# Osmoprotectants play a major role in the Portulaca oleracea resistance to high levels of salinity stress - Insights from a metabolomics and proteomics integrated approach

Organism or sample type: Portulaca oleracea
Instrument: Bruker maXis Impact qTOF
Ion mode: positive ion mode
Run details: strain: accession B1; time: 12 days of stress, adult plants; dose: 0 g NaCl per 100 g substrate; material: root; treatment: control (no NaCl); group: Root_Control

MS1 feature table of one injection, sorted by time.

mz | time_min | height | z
664.5 | 13.33 | 1.0e3 | -
470.3 | 13.34 | 1.1e3 | -
739.2 | 13.34 | 1.2e3 | -
362.9 | 13.35 | 1.3e3 | -
379.0 | 13.36 | 1.0e3 | -
685.6 | 13.36 | 8.2e2 | -
780.6 | 13.37 | 1.2e3 | -
926.2 | 13.37 | 9.0e2 | -
889.7 | 13.37 | 8.3e2 | -
872.7 | 13.37 | 8.3e2 | -
867.6 | 13.38 | 9.4e2 | -
781.1 | 13.38 | 8.4e2 | -
867.7 | 13.39 | 2.2e3 | -
687.5 | 13.39 | 1.4e3 | -
720.2 | 13.39 | 1.1e3 | -
409.4 | 13.39 | 9.9e2 | -
521.8 | 13.39 | 8.5e2 | -
671.6 | 13.39 | 8.3e2 | -
739.5 | 13.39 | 1.3e3 | -
1522.0 | 13.39 | 9.8e2 | -
509.8 | 13.39 | 8.4e2 | -
778.6 | 13.39 | 8.4e2 | -
323.1 | 13.40 | 2.5e3 | -
702.6 | 13.40 | 9.7e2 | -
344.2 | 13.40 | 9.6e2 | -
362.9 | 13.42 | 1.3e3 | -
867.7 | 13.44 | 1.7e3 | 1
327.2 | 13.44 | 1.3e3 | -
700.8 | 13.44 | 8.2e2 | -
362.9 | 13.44 | 1.2e3 | -
285.0 | 13.45 | 1.6e3 | -
301.1 | 13.46 | 1.1e3 | -
367.1 | 13.46 | 1.0e3 | -
353.3 | 13.46 | 9.8e2 | -
406.3 | 13.46 | 9.0e2 | -
925.7 | 13.48 | 1.1e3 | -
810.1 | 13.48 | 9.3e2 | -
507.5 | 13.48 | 8.4e2 | -
778.6 | 13.49 | 1.1e3 | -
984.2 | 13.49 | 9.0e2 | -
